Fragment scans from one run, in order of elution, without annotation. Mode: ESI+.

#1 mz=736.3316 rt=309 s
VERY STRONG [above 70% of base peak]:
651.266
MEDIUM [10-30%]:
195.104	200.036	226.952	301.144	315.124	355.153	436.147	493.311	550.220	589.267	607.263	617.736	633.255	652.271	653.266	654.266	734.388

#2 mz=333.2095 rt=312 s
VERY STRONG [above 70% of base peak]:
333.205
STRONG [30-70%]:
204.113
MEDIUM [10-30%]:
135.074	188.079	205.118	221.116	229.079	245.116	246.121	247.130	278.931	313.174	315.189	331.195
WEAK [below 10%]:
217.083	287.156	304.917	314.178

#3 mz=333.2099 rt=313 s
VERY STRONG [above 70% of base peak]:
229.082	245.116
STRONG [30-70%]:
165.113	204.112	207.102	247.131	331.181
MEDIUM [10-30%]:
111.080	131.004	153.064	199.063	201.130	211.069	217.075	226.138	274.045	316.199	331.108

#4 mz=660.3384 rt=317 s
VERY STRONG [above 70% of base peak]:
610.288	642.318
STRONG [30-70%]:
611.292	612.280	643.321	644.313
MEDIUM [10-30%]:
187.110	198.112	274.140	292.106	310.120	333.226	335.217	336.248	413.178	613.282	630.313	645.320

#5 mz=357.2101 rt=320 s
VERY STRONG [above 70% of base peak]:
189.089	230.130	271.132
STRONG [30-70%]:
190.094	259.128	355.180
MEDIUM [10-30%]:
140.045	154.058	162.079	215.078	222.155	247.136	272.134	273.143	277.080	277.178	339.192	355.303

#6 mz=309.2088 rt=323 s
VERY STRONG [above 70% of base peak]:
207.099	309.204
MEDIUM [10-30%]:
149.092	166.095	179.066	195.097	208.100
WEAK [below 10%]:
164.160	167.103	228.120	233.190	235.132	266.167	291.191	292.194	294.235	307.158	307.188

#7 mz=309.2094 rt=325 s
VERY STRONG [above 70% of base peak]:
207.099
MEDIUM [10-30%]:
149.093	179.066	208.101
WEAK [below 10%]:
112.117	121.066	151.144	152.941	177.125	193.122	197.122	235.132	235.203	247.250	289.259	291.191	307.183	307.221

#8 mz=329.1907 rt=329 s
VERY STRONG [above 70% of base peak]:
293.209
MEDIUM [10-30%]:
294.214	329.186
WEAK [below 10%]:
105.073	109.095	118.966	129.072	147.120	155.100	195.035	201.053	205.082	212.119	217.081	253.070	295.215	327.075	327.225

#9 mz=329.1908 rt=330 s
VERY STRONG [above 70% of base peak]:
293.209
MEDIUM [10-30%]:
217.077	229.079	294.211	327.187
WEAK [below 10%]:
129.826	137.100	141.000	142.073	192.937	194.036	217.193	218.086	275.201	277.225	309.170	317.213	327.158

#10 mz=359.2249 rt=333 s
VERY STRONG [above 70% of base peak]:
359.220
STRONG [30-70%]:
191.067
WEAK [below 10%]:
153.054	165.097	175.073	176.052	179.068	192.073	193.069	211.118	213.124	231.101	270.153	281.202	313.184	339.196	357.153	357.201

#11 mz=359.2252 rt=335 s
VERY STRONG [above 70% of base peak]:
191.068
MEDIUM [10-30%]:
192.072	357.205
WEAK [below 10%]:
108.087	159.119	162.134	163.068	173.128	179.078	193.071	198.132	213.125	215.110	317.211	319.107	321.258	339.193	343.222

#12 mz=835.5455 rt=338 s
VERY STRONG [above 70% of base peak]:
429.264
MEDIUM [10-30%]:
287.234	309.221	347.254	430.267	431.273
WEAK [below 10%]:
95.093	151.114	179.135	203.175	213.154	233.198	269.224	270.233	310.224	541.194	564.922	593.281

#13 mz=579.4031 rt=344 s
VERY STRONG [above 70% of base peak]:
293.207
STRONG [30-70%]:
309.204	327.184
MEDIUM [10-30%]:
195.068	207.099	271.229	271.261	291.161	294.212	295.213	309.172	310.172	310.208	345.186
WEAK [below 10%]:
119.085	195.140	213.083	277.208

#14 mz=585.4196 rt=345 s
VERY STRONG [above 70% of base peak]:
315.190
MEDIUM [10-30%]:
316.198	317.206	333.201
WEAK [below 10%]:
97.069	199.075	213.085	213.141	217.084	271.221	294.208	299.204	301.216	309.169	312.253	334.202	334.234	369.279

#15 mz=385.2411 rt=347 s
VERY STRONG [above 70% of base peak]:
385.236
STRONG [30-70%]:
383.281
MEDIUM [10-30%]:
143.085	225.082	257.112	269.226	272.116	291.196	309.201	327.182	345.193	367.234	383.217
WEAK [below 10%]:
253.196	266.944	282.184	283.098	315.188

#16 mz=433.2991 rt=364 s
VERY STRONG [above 70% of base peak]:
267.072	431.280
STRONG [30-70%]:
164.066	205.166	206.159	208.075	217.093	226.947	243.097	271.129	300.105	325.018	327.237	334.166	358.165	359.213	379.166	399.219

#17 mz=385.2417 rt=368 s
VERY STRONG [above 70% of base peak]:
309.206	317.219	365.196	382.257	383.213
STRONG [30-70%]:
53.960	96.877	146.895	157.093	165.023	181.099	194.085	257.084	285.104	299.202	306.130	307.165	367.324

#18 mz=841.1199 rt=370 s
VERY STRONG [above 70% of base peak]:
431.048	433.044
STRONG [30-70%]:
395.072
MEDIUM [10-30%]:
263.121	285.103	396.081	397.070	432.056	434.048	435.040
WEAK [below 10%]:
256.121	286.107	398.072	399.063	427.237	433.287	437.035	509.159

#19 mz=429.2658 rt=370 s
VERY STRONG [above 70% of base peak]:
285.100	395.070
STRONG [30-70%]:
329.233	369.250	370.236	426.301	427.247	427.297	429.267
MEDIUM [10-30%]:
150.954	165.095	175.118	216.068	227.180	245.943	387.187	388.241	396.069

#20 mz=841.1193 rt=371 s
VERY STRONG [above 70% of base peak]:
431.047	433.045
MEDIUM [10-30%]:
285.103	395.072	397.068	432.043	433.296	434.048	435.044
WEAK [below 10%]:
172.158	226.953	268.067	285.931	287.104	361.100	396.074	436.044	474.078

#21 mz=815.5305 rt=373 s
VERY STRONG [above 70% of base peak]:
401.230
STRONG [30-70%]:
141.019	189.086	240.086	250.937	309.052	342.214	359.229	374.191	403.157	433.232	444.913	456.217	494.196	537.086	620.043	735.509	767.383

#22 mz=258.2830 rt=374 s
VERY STRONG [above 70% of base peak]:
240.105	256.302
STRONG [30-70%]:
91.113	101.945	143.084	179.070	179.957	199.083	201.189	211.066	226.063	239.102	240.132	240.265	242.070	247.172	256.261

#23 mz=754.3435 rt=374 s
VERY STRONG [above 70% of base peak]:
220.095	271.125	361.234	362.298	381.194	389.271	408.244	412.134	442.159	508.209	736.297
STRONG [30-70%]:
249.081	286.103	335.193	409.097	414.254	415.255	659.320

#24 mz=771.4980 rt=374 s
VERY STRONG [above 70% of base peak]:
771.489
MEDIUM [10-30%]:
361.235	362.247	385.229	479.259	767.512
WEAK [below 10%]:
161.062	162.071	235.129	265.178	269.131	358.178	364.271	375.266	387.245	410.104	434.298	443.244

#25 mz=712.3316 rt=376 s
VERY STRONG [above 70% of base peak]:
385.235
STRONG [30-70%]:
383.203
MEDIUM [10-30%]:
126.055	195.096	238.145	291.117	352.244	361.238	381.199	386.237	453.249	497.307	525.217	526.223	609.258	611.255	627.259	709.417

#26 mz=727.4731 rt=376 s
VERY STRONG [above 70% of base peak]:
385.241
STRONG [30-70%]:
361.234	363.251	725.420
MEDIUM [10-30%]:
147.120	245.117	321.208	334.130	373.196	383.199	412.729	417.225	453.251	455.185	525.195	634.063	634.208	724.455

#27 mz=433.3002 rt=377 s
VERY STRONG [above 70% of base peak]:
337.234
STRONG [30-70%]:
373.272
MEDIUM [10-30%]:
67.933	137.058	159.114	192.100	286.214	291.180	333.165	353.195	357.191	367.408	371.209	374.280	392.200	399.287	416.288	417.306

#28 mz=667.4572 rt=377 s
VERY STRONG [above 70% of base peak]:
239.095	257.105	335.191	353.200
STRONG [30-70%]:
336.190
MEDIUM [10-30%]:
227.096	228.100	240.099	253.107	258.108	275.114	352.244	354.202	357.177	371.210	372.222	439.232	535.326

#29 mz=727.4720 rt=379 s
VERY STRONG [above 70% of base peak]:
363.217	373.191	385.238
STRONG [30-70%]:
170.085	193.086	221.108	303.130	303.189	357.221	359.209	383.212	384.205	387.238	600.746	713.359
MEDIUM [10-30%]:
337.233	443.204	500.743

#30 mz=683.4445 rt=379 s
VERY STRONG [above 70% of base peak]:
352.247	367.221	385.222
STRONG [30-70%]:
199.027	205.123	227.172	301.151	348.204	353.202	366.170	371.159	373.734	381.289	383.198	435.423	468.180	605.154	681.474

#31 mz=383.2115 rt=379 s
VERY STRONG [above 70% of base peak]:
177.052	183.134
STRONG [30-70%]:
130.076	172.048	178.054	178.079	186.164	190.130	239.181	245.111	251.108	258.163	271.111	289.123	301.151	335.197	343.224	365.209

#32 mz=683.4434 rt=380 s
VERY STRONG [above 70% of base peak]:
683.436
WEAK [below 10%]:
150.036	187.140	231.133	284.064	292.120	315.167	337.231	363.214	363.269	370.228	385.233	467.283	542.289	598.326	611.341	668.386	680.445

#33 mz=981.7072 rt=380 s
VERY STRONG [above 70% of base peak]:
239.095	257.108	335.191	353.199	667.446
STRONG [30-70%]:
371.208	535.330	668.447
MEDIUM [10-30%]:
251.094	275.114	336.192	337.195	354.203	359.215	439.237	536.335	631.424	669.452

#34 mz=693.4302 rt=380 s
VERY STRONG [above 70% of base peak]:
239.093	359.217	383.206
STRONG [30-70%]:
177.052	257.111	259.131	265.115	291.195	335.188	341.218	347.142	357.163	363.217	375.181	375.219	379.200	401.244	561.342

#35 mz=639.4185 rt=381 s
VERY STRONG [above 70% of base peak]:
116.066	142.061	213.113	277.030	369.196	553.297
STRONG [30-70%]:
110.103	161.097	171.088	201.135	212.154	218.082	225.133	322.218	351.267	363.249	407.175	525.239

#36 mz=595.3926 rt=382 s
VERY STRONG [above 70% of base peak]:
385.232	569.316
STRONG [30-70%]:
125.077	214.121	231.115	243.120	299.220	300.167	321.122	331.167	337.236	364.929	371.221	459.977	509.272	510.269	551.310	592.273

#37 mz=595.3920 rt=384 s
VERY STRONG [above 70% of base peak]:
143.083	161.140	509.299	537.277
STRONG [30-70%]:
167.152	181.941	277.156	279.225	321.169	491.258	509.235	538.292	551.267	569.299	577.019	581.428	592.431	593.259

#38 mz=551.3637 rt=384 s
VERY STRONG [above 70% of base peak]:
551.356
WEAK [below 10%]:
128.079	156.073	199.100	200.070	208.101	215.083	257.109	259.133	279.170	301.202	354.433	363.247	386.263	425.209	465.242	511.267	540.292

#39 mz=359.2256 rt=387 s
VERY STRONG [above 70% of base peak]:
151.037
MEDIUM [10-30%]:
341.205
WEAK [below 10%]:
131.006	145.022	152.041	187.068	188.079	191.068	195.109	217.080	247.092	255.165	256.176	338.703	342.216	353.195	357.172	357.206

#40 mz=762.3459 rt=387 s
VERY STRONG [above 70% of base peak]:
677.281
STRONG [30-70%]:
363.243	521.206	522.225	659.271	661.271	678.277	679.276	718.313
MEDIUM [10-30%]:
262.180	375.239	401.234	409.222	422.247	507.244	576.232	617.257	680.269

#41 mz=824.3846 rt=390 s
VERY STRONG [above 70% of base peak]:
739.317
STRONG [30-70%]:
609.255	740.321	741.317
MEDIUM [10-30%]:
135.117	203.100	207.100	359.215	389.266	412.291	433.291	608.237	610.255	677.316	695.305	696.299	730.159	739.449

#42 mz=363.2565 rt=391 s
VERY STRONG [above 70% of base peak]:
193.082	211.064	361.233
STRONG [30-70%]:
94.040	147.115	194.092	213.124	233.113	234.148	260.131	281.203	353.207
MEDIUM [10-30%]:
156.137	195.102	235.134	240.753	273.173	347.317

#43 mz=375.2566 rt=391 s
VERY STRONG [above 70% of base peak]:
295.158	353.195
STRONG [30-70%]:
49.046	147.084	149.096	183.087	211.065	226.953	230.134	231.137	235.095	248.171	250.176	259.105	271.146	279.257	289.138	373.234

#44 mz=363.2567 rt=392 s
VERY STRONG [above 70% of base peak]:
363.252
MEDIUM [10-30%]:
193.083
WEAK [below 10%]:
109.072	115.057	161.130	177.969	194.089	219.803	225.872	229.070	233.115	234.147	262.019	286.303	310.815	346.270	360.284	361.238

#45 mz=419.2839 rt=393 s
VERY STRONG [above 70% of base peak]:
275.126	337.231	338.238	339.243
STRONG [30-70%]:
146.978	162.903	171.065	207.043	217.193	293.138	335.193	341.265	354.198	357.178	363.198	392.741	404.234	417.208

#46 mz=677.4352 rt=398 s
VERY STRONG [above 70% of base peak]:
193.085	258.120	277.139	378.304	419.237	420.249	443.256	675.406
STRONG [30-70%]:
176.073	235.124	257.109	291.195	335.192	360.284	375.209	385.226	458.268	460.252

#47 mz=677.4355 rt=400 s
VERY STRONG [above 70% of base peak]:
677.426
WEAK [below 10%]:
151.033	191.066	193.086	207.096	245.110	259.130	277.155	318.177	378.292	419.232	443.282	461.287	486.324	502.285	561.332	645.398	675.400

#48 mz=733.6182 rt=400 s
VERY STRONG [above 70% of base peak]:
378.298
STRONG [30-70%]:
276.194	379.297
MEDIUM [10-30%]:
277.201
WEAK [below 10%]:
157.039	181.193	279.204	294.096	320.185	343.222	361.288	380.295	394.288	396.283	536.119	538.153	731.393	731.447

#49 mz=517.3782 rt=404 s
VERY STRONG [above 70% of base peak]:
517.371
MEDIUM [10-30%]:
118.990	170.046	241.167	301.165
WEAK [below 10%]:
151.059	187.148	215.063	239.088	278.224	289.149	349.230	377.189	401.162	441.243	498.332	514.346	515.364

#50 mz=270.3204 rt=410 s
VERY STRONG [above 70% of base peak]:
145.103	185.132
STRONG [30-70%]:
119.085	121.101	128.060	133.098	142.144	157.076	157.102	171.116	173.133	174.133	195.079	199.141	213.163	241.193	242.030	251.193

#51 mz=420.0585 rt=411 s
VERY STRONG [above 70% of base peak]:
384.074
STRONG [30-70%]:
386.072
MEDIUM [10-30%]:
385.076
WEAK [below 10%]:
143.024	156.102	171.020	179.002	206.996	326.115	343.228	387.075

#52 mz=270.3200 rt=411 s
VERY STRONG [above 70% of base peak]:
143.083	145.075	165.103	185.134	191.178	199.151	213.163
STRONG [30-70%]:
120.084	124.122	131.082	135.113	167.085	171.117	187.036	200.151	202.105	219.124	227.186

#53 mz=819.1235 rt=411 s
VERY STRONG [above 70% of base peak]:
384.074	420.051	422.049
STRONG [30-70%]:
386.071	421.055	424.044
MEDIUM [10-30%]:
326.119	328.117	388.065	423.049
WEAK [below 10%]:
327.128	334.082	348.092	385.074	387.081	425.051	426.037	816.536

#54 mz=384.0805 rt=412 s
VERY STRONG [above 70% of base peak]:
217.083
STRONG [30-70%]:
256.145	258.159	299.161
MEDIUM [10-30%]:
119.085	121.068	172.834	176.123	185.090	191.040	219.148	229.137	230.127	265.147	266.207	275.330	299.086	325.168

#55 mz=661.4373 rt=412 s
VERY STRONG [above 70% of base peak]:
659.290
STRONG [30-70%]:
659.405	661.436
MEDIUM [10-30%]:
149.130	291.079	304.168	359.183	360.223	400.222	536.298	537.258	537.292	562.295	632.399
WEAK [below 10%]:
294.211	399.116	566.272	578.067

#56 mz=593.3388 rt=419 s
VERY STRONG [above 70% of base peak]:
315.161	316.163
STRONG [30-70%]:
119.083	123.048	149.093	189.135	321.178	333.177	334.173	361.693	391.226	459.094	506.324	591.404
MEDIUM [10-30%]:
199.108	289.313	323.197	505.255

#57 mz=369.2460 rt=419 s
VERY STRONG [above 70% of base peak]:
367.281
MEDIUM [10-30%]:
137.060	277.176	323.218
WEAK [below 10%]:
113.137	151.103	163.106	231.172	232.924	240.185	249.118	260.098	274.175	307.153	315.162	326.174	351.229	367.220

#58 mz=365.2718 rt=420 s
VERY STRONG [above 70% of base peak]:
363.247
STRONG [30-70%]:
107.085	115.052	117.070	127.052	129.074	133.101	145.106	175.150	191.144	249.150	255.179	265.068	286.305	289.133	290.156	302.790	363.312

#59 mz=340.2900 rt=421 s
VERY STRONG [above 70% of base peak]:
97.853	130.083	187.143	279.232	281.106
STRONG [30-70%]:
113.097	119.085	123.075	197.156	205.086	214.115	224.202	251.095	297.178	297.232	314.177	317.921	322.297

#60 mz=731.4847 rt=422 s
VERY STRONG [above 70% of base peak]:
377.232
MEDIUM [10-30%]:
362.822	365.263	378.230	379.230	387.249	477.266	651.336	672.347	727.461	728.456
WEAK [below 10%]:
314.813	341.205	357.188	377.138	378.291	465.097	695.281

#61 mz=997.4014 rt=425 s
VERY STRONG [above 70% of base peak]:
429.261
STRONG [30-70%]:
509.189
MEDIUM [10-30%]:
430.264	510.207	511.187
WEAK [below 10%]:
109.062	207.109	226.948	251.042	315.195	339.198	347.121	369.247	413.271	430.991	432.889	449.210	512.190

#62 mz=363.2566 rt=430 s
VERY STRONG [above 70% of base peak]:
286.315
STRONG [30-70%]:
113.054	131.085	145.086	149.091	151.038	179.067	183.117	185.133	209.850	238.181	243.747	245.113	247.140	253.284	271.204	320.298	329.259

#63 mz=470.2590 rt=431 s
VERY STRONG [above 70% of base peak]:
205.122	359.219	360.158	364.250	387.254
STRONG [30-70%]:
153.875	210.136	264.968	285.911	301.204	336.045	368.187	389.246	390.263	398.214	437.301	442.196	442.335

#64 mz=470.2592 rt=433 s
VERY STRONG [above 70% of base peak]:
205.118
STRONG [30-70%]:
142.883	187.118	206.122	219.057	232.124	268.853	364.250	429.232
MEDIUM [10-30%]:
109.103	193.028	202.110	212.079	235.211	283.055	363.223	400.330	438.018

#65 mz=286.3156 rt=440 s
VERY STRONG [above 70% of base peak]:
284.330
STRONG [30-70%]:
101.080	111.122	122.055	157.123	159.117	172.019	192.081	203.150	220.925	223.104	227.111	267.260	268.237	269.224	269.268	269.303	272.803

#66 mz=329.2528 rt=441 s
VERY STRONG [above 70% of base peak]:
129.068	265.202	283.207
STRONG [30-70%]:
117.070	131.086	141.071	145.100	151.073	160.116	195.117	199.107	199.141	209.127	222.133	229.074	243.173	255.167	273.146

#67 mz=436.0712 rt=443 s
VERY STRONG [above 70% of base peak]:
398.089	400.089
STRONG [30-70%]:
434.066
MEDIUM [10-30%]:
399.090	402.082	434.287
WEAK [below 10%]:
80.957	158.080	170.119	214.081	265.143	275.204	297.144	302.112	346.661	352.185	369.241	378.109

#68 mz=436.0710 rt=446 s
VERY STRONG [above 70% of base peak]:
398.092	400.086
STRONG [30-70%]:
399.091	402.085	434.062
MEDIUM [10-30%]:
108.058	129.016	170.118	186.044	190.081	197.100	326.012	326.296	337.231	340.130	365.169	372.303	401.095

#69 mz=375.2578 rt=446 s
VERY STRONG [above 70% of base peak]:
373.263
STRONG [30-70%]:
135.113	139.088	153.091	156.961	180.083	181.013	183.138	185.158	259.063	261.091	277.222	309.174	359.317	361.160	366.196	372.261	373.191

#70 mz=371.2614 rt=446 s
VERY STRONG [above 70% of base peak]:
369.238
MEDIUM [10-30%]:
107.085	133.066	151.012	153.019	156.944	157.093	199.935	205.100	229.080	255.090	258.279	275.128	324.211	327.228	329.182	331.287	356.158

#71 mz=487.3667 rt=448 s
VERY STRONG [above 70% of base peak]:
185.139	197.142	201.127	207.181	258.288	259.041	387.219	399.203	403.177	451.105	485.293
STRONG [30-70%]:
157.098	197.111	198.073	296.143	331.189	345.165	387.179

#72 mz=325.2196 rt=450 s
VERY STRONG [above 70% of base peak]:
323.257
STRONG [30-70%]:
137.066	197.103	209.190	226.149	233.067	300.153
MEDIUM [10-30%]:
127.146	130.071	145.032	147.006	149.130	162.134	177.083	207.083	229.116	287.228	307.262

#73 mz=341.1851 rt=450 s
VERY STRONG [above 70% of base peak]:
175.015
STRONG [30-70%]:
111.983	133.023	145.037	161.127	171.039	203.138	208.141	241.237
MEDIUM [10-30%]:
96.997	110.982	157.003	179.104	181.032	218.071	231.205	262.086	264.223

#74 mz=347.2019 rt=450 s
VERY STRONG [above 70% of base peak]:
97.067	129.077	131.088	155.102	175.013	194.160	213.123	267.126	267.163	345.241
STRONG [30-70%]:
140.000	161.132	169.095	170.015	179.099	197.100	243.198	303.171

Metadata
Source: Cyanobacteria
Acquired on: maXis
Preparation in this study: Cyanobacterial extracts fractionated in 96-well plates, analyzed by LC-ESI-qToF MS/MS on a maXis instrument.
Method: LC-ESI-qToF MS/MS, maXis
Title: Cyanobacteria
